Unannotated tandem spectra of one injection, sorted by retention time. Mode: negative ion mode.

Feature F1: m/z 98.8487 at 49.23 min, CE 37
82.954|100

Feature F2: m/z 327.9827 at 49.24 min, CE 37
126.905|100

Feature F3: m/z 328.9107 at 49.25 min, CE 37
98.949|23  126.905|100

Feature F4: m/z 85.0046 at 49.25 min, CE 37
64.973|11  85.005|100

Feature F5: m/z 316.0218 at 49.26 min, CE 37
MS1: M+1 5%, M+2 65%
98.949|100  100.946|35

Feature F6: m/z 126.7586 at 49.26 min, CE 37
126.905|100  127.049|1

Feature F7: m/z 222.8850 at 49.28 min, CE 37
98.949|100  100.946|97  222.885|10

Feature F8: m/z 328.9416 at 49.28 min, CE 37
98.949|25  126.905|100

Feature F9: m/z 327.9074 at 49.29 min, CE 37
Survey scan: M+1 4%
126.905|100

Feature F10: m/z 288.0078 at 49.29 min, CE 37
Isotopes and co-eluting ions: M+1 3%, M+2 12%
87.893|4  98.949|100  100.946|91  141.989|4  160.843|27  176.090|4

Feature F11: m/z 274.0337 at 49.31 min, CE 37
98.949|100  100.946|65

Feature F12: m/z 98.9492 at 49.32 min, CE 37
82.954|4  98.949|100

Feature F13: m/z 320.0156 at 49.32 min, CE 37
56.546|5  56.955|4  100.946|100  124.245|5  277.068|5

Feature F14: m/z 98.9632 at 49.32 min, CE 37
82.954|100

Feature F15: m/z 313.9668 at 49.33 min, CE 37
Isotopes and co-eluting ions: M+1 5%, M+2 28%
98.949|100  126.905|9

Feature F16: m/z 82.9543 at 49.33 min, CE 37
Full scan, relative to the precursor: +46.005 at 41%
55.596|9  70.347|11  71.468|21  72.677|9  76.217|9  82.954|100

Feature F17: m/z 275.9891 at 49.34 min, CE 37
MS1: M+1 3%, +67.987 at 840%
98.949|3  100.946|100

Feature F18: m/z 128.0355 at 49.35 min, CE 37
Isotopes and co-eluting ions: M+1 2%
71.510|14  71.514|28  87.042|8  106.537|8  128.036|100

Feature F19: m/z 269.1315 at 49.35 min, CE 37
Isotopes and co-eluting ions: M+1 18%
62.704|3  62.964|100  73.186|4  269.132|64

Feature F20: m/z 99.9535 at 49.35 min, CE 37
55.025|3  61.407|2  81.876|2  87.392|3  99.953|100

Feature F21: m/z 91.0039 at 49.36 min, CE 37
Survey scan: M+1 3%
73.062|100  82.251|74

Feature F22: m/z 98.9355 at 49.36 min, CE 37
82.954|100

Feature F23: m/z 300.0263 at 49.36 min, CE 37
98.949|100

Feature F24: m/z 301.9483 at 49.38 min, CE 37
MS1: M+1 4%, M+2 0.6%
98.949|16  100.946|100  126.905|4

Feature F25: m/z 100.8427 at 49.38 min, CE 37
84.951|100

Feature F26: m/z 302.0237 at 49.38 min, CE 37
98.949|24  100.946|100  126.905|4

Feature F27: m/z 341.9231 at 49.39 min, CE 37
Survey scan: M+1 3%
71.486|8  71.490|4  98.949|15  126.905|100  187.979|3

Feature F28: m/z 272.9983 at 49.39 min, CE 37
71.378|6  98.949|100

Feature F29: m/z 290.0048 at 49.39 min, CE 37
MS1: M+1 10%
100.946|100

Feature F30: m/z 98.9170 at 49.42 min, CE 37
82.954|100

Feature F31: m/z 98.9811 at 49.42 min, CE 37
82.954|100

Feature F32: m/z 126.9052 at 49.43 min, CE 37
126.905|100

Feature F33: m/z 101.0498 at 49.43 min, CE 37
84.951|100

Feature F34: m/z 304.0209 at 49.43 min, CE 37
71.986|4  98.949|6  100.946|100  217.698|3

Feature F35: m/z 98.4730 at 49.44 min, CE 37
82.954|100

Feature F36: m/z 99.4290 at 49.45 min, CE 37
82.954|100

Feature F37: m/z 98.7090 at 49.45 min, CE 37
82.954|100

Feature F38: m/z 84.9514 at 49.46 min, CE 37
50.256|8  53.608|9  67.988|9  71.242|34  71.246|21  79.631|11
84.951|100

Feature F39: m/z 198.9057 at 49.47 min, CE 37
71.594|4  98.949|100

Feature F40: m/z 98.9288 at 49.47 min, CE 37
82.954|100

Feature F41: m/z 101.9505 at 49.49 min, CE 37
62.091|4  71.101|5  72.519|7  87.496|4  98.578|3  101.951|100

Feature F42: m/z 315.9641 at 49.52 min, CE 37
70.958|3  98.949|100  100.946|25

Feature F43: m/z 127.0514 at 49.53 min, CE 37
126.905|100  127.049|1

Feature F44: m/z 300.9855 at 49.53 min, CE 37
98.949|100

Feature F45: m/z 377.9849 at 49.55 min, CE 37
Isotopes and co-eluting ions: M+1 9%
98.950|4  100.946|100

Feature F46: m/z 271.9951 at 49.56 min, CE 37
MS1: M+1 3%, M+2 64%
98.949|100

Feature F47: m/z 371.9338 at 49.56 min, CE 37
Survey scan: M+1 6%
70.750|5  70.754|6  126.905|100

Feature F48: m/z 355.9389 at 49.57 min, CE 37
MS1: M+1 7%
126.905|100

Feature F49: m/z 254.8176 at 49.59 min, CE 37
126.905|100  254.818|14

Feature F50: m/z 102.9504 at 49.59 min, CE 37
51.212|2  53.782|2  55.020|2  55.743|2  59.689|2  63.755|2
95.764|2  102.951|100

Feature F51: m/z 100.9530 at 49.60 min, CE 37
71.050|15  84.951|100

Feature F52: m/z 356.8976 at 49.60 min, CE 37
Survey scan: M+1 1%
126.905|100

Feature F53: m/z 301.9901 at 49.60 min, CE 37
100.946|100  126.905|40

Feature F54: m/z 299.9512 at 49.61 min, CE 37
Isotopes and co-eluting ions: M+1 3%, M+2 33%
98.949|100  126.905|6

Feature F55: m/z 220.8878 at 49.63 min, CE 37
70.983|5  98.949|100  220.888|4

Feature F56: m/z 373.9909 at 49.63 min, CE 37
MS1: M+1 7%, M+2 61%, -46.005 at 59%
98.949|100

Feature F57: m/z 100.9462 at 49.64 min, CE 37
84.951|4  100.946|100

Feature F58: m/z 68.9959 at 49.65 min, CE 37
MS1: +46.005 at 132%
61.817|6  63.596|6  68.996|100

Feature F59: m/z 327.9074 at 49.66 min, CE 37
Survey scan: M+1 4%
70.997|4  98.949|12  126.905|100

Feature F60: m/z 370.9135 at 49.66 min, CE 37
71.503|7  126.905|100

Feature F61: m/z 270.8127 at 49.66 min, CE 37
126.905|100

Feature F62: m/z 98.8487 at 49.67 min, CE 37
82.954|100

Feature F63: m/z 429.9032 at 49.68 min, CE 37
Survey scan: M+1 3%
53.212|4  62.429|4  62.637|4  77.768|4  102.249|4  126.905|100
340.923|4  354.591|4

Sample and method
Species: Mus musculus
Acquired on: Thermo Q Exactive Plus Orbitrap
Study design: Primary hepatocytes from GLS2 knockout and wild-type mice were compared after a glutamine-free period and 60 min of glutamine resupply. The aim was to find metabolite features altered by GLS2 loss and to test a retention time prediction model for identifying them.
Time: 60 min after glutamine
Material: primary hepatocytes
Treatment: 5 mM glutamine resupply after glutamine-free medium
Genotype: GLS2 knockout
This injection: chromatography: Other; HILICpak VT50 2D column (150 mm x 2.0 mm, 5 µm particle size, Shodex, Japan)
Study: GLS2KO vs WT mouse hepatocytes
